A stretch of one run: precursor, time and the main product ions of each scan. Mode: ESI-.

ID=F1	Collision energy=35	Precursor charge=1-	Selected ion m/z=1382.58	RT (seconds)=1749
Mass	rel_int
1334.17	100
1335.20	55
1336.16	49
1268.38	4
1266.33	3
1269.39	2

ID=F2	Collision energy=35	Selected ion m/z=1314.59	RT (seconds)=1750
Mass	rel_int
1268.34	100
1266.29	49
1267.51	46

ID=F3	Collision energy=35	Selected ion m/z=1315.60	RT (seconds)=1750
Mass	rel_int
1268.33	100
1267.61	21
1269.32	15
1266.79	4

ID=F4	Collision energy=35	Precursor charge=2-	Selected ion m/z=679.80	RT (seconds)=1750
Mass	rel_int
656.70	100
1268.25	36
655.94	22
1269.33	18
1314.13	7
1136.19	4
1266.46	3
1315.05	2

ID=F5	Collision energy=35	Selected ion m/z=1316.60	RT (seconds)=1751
Mass	rel_int
1268.33	100
1269.27	53
1270.39	4

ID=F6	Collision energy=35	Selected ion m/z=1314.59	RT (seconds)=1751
Mass	rel_int
1268.34	100
1266.29	33
1267.43	25

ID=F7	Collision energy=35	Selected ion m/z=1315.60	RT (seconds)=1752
Mass	rel_int
1268.41	100
1267.80	34
1269.27	18

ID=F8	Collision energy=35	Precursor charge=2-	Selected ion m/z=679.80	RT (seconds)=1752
Mass	rel_int
656.75	100
1268.24	45
656.12	35
1269.35	18
1314.07	5
1266.21	4
1136.36	4
658.98	2
1106.27	2
658.21	2

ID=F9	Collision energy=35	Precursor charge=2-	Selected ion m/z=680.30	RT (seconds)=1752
Mass	rel_int
656.49	100
657.19	55
1268.29	41
1269.32	25
655.57	8
1314.00	7
1136.26	5
658.85	4
1270.22	3
1315.08	3

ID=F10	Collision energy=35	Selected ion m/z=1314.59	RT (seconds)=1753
Mass	rel_int
1268.36	100
1267.55	18
1266.32	18

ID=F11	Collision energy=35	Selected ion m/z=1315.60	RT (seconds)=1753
Mass	rel_int
1268.37	100
1269.47	15
1267.69	12

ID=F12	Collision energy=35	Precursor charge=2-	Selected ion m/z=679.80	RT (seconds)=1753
Mass	rel_int
656.58	100
1268.24	29
1269.39	13
1314.14	3
1136.31	3
658.42	2

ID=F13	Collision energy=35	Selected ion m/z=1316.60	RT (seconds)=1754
Mass	rel_int
1268.29	100
1269.32	58
1270.27	6

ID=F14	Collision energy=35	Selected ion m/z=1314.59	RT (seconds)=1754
Mass	rel_int
1268.42	100
1267.63	14
1266.31	9

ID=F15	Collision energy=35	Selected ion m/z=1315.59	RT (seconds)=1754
Mass	rel_int
1268.30	100
1269.31	14

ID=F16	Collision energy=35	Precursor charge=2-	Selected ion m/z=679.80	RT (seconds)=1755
Mass	rel_int
656.62	100
1268.28	33
1269.28	18
1136.38	4
1313.95	4
657.91	3
658.94	2

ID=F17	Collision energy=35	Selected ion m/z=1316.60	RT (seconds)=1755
Mass	rel_int
1268.31	100
1269.27	55
1270.31	4

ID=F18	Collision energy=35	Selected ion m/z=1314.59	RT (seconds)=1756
Mass	rel_int
1268.18	100
1266.27	4

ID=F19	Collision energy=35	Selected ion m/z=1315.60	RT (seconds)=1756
Mass	rel_int
1268.31	100
1269.38	14

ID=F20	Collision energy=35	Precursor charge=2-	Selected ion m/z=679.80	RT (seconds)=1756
Mass	rel_int
656.63	100
1268.26	33
1269.38	19
1314.00	4
1136.35	3
658.51	3
1315.09	2
1106.27	2

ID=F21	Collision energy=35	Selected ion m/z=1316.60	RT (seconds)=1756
Mass	rel_int
1268.32	100
1269.29	52
1270.35	4

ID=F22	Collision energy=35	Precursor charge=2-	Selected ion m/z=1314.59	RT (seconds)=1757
Mass	rel_int
1268.26	100

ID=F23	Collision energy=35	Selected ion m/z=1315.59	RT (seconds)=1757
Mass	rel_int
1268.29	100
1269.26	11

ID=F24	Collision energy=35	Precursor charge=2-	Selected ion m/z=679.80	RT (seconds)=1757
Mass	rel_int
656.61	100
1268.23	37
1269.32	15
1314.05	6
1136.26	3
1106.29	3
1137.38	2

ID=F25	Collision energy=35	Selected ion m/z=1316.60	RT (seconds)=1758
Mass	rel_int
1268.30	100
1269.28	56
1270.37	6

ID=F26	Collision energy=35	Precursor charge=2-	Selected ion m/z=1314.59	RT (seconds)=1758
Mass	rel_int
1268.26	100

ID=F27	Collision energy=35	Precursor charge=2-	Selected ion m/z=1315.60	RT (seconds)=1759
Mass	rel_int
1268.27	100
1269.41	16

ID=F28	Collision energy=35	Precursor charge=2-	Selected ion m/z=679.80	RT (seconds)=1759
Mass	rel_int
656.65	100
1268.30	34
1269.30	18
1314.00	6
657.87	3
1136.38	2

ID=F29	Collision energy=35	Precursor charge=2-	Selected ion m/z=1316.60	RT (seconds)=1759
Mass	rel_int
1268.30	100
1269.31	61
1270.40	3

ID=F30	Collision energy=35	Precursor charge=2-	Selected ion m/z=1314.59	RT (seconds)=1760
Mass	rel_int
1268.41	100
1267.79	8

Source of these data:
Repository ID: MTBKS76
